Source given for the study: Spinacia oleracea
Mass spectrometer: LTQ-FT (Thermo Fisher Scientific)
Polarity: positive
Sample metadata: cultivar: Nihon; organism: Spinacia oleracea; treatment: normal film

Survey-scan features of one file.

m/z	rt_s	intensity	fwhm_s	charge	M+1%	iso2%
1382.102	1880	1.2e4	31	-	-	-
993.114	1880	1.1e4	20	-	-	-
460.715	1880	1.0e4	14	-	-	-
394.898	1880	1.0e4	27	-	-	-
996.555	1880	9.0e3	18	-	-	-
827.297	1880	8.3e3	18	-	-	-
614.279	1882	1.7e4	38	-	-	-
661.288	1884	1.6e4	9	1	34	-
789.736	1884	1.0e4	13	-	-	-
691.028	1885	1.9e4	16	-	-	-
552.824	1885	1.5e4	9	-	-	-
502.571	1885	1.1e4	20	-	-	-
394.880	1885	1.0e4	13	-	-	-
425.254	1885	9.7e3	9	-	-	-
460.691	1885	9.6e3	9	-	-	-
249.206	1887	8.9e3	13	-	-	-
691.041	1889	2.0e4	18	-	-	-
614.262	1889	1.8e4	16	-	-	-
552.832	1889	1.6e4	14	-	-	-
789.757	1889	1.5e4	16	-	-	-
502.577	1889	1.1e4	13	-	-	-
460.699	1889	1.0e4	18	-	-	-
405.458	1889	7.8e3	295	-	-	-
368.559	1889	7.6e3	9	-	-	-
502.594	1891	9.6e3	7	-	-	-
614.268	1893	1.5e4	16	-	-	-
1382.063	1893	1.1e4	16	-	-	-
691.049	1895	1.5e4	16	-	-	-
552.846	1895	1.4e4	13	-	-	-
789.771	1895	1.3e4	16	-	-	-
1105.649	1895	1.1e4	20	-	-	-
425.262	1895	1.1e4	18	-	-	-
502.584	1895	9.8e3	30	-	-	-
921.390	1896	1.0e4	15	-	-	-
394.887	1896	9.5e3	22	-	-	-
236.184	1898	2.3e4	24	-	-	-
394.892	1898	9.9e3	23	-	-	-
394.904	1900	7.8e3	18	-	-	-
502.597	1902	1.0e4	16	-	-	-
382.030	1902	7.8e3	31	-	-	-
921.406	1904	1.1e4	16	-	-	-
1105.669	1904	1.0e4	35	-	-	-
729.277	1904	7.6e3	11	-	-	-
731.294	1905	2.3e4	9	1	33	-
541.282	1905	2.1e4	37	-	-	-
747.289	1905	1.7e4	9	1	46	-
394.899	1905	1.2e4	20	-	-	-
425.271	1905	1.2e4	22	-	-	-
812.402	1907	2.3e4	11	1	36	-
308.001	1907	1.1e4	15	-	-	-
828.424	1909	2.0e4	9	1	43	-
551.353	1909	1.6e4	160	-	-	-
649.344	1909	1.2e4	7	-	-	-
502.580	1911	8.0e3	15	-	-	-
789.760	1913	1.3e4	13	-	-	-
1105.643	1913	9.8e3	15	-	-	-
921.377	1913	8.9e3	13	-	-	-
394.886	1913	8.9e3	15	-	-	-
425.265	1915	9.9e3	11	-	-	-
691.038	1916	1.2e4	15	-	-	-
236.184	1918	2.3e4	11	1	7	-
552.832	1918	7.8e3	9	-	-	-
691.070	1922	1.7e4	11	-	-	-
308.001	1922	1.3e4	24	-	-	-
502.598	1922	1.1e4	11	-	-	-
425.281	1922	9.3e3	13	-	-	-
236.184	1924	2.3e4	7	1	7	-
309.998	1924	1.4e4	17	-	-	-
993.153	1924	9.4e3	9	-	-	-
552.859	1926	1.5e4	15	-	-	-
789.782	1926	1.4e4	39	-	-	-
921.408	1926	1.2e4	13	-	-	-
1382.085	1926	1.1e4	9	-	-	-
804.063	1927	2.3e4	19	-	-	-
691.061	1927	1.8e4	49	-	-	-
614.279	1927	1.7e4	20	-	-	-
394.899	1927	1.1e4	20	-	-	-
378.030	1927	8.8e3	17	1	33	-
1338.768	1929	2.6e4	15	1	27	-
804.263	1929	1.9e4	13	-	-	-
304.640	1931	8.6e3	87	-	-	-
502.161	1931	7.7e3	17	-	-	-
1339.101	1933	2.1e4	17	-	-	-
1339.435	1933	1.2e4	17	-	-	-
1338.097	1933	1.0e4	15	3	241	-
614.253	1933	7.8e3	13	-	-	-
614.269	1935	1.9e4	33	-	-	-
803.259	1935	1.9e4	22	-	-	-
552.842	1935	1.5e4	26	-	-	-
691.047	1937	2.1e4	26	-	-	-
789.766	1937	1.5e4	20	-	-	-
1105.655	1937	1.2e4	24	-	-	-
921.386	1937	1.1e4	22	-	-	-
502.585	1937	1.1e4	24	-	-	-
425.265	1937	1.1e4	17	-	-	-
460.704	1937	1.0e4	17	-	-	-
382.030	1940	8.9e3	30	-	-	-
188.019	1940	7.9e3	142	-	-	-
394.890	1942	1.2e4	17	-	-	-
795.418	1944	1.0e4	7	-	-	-
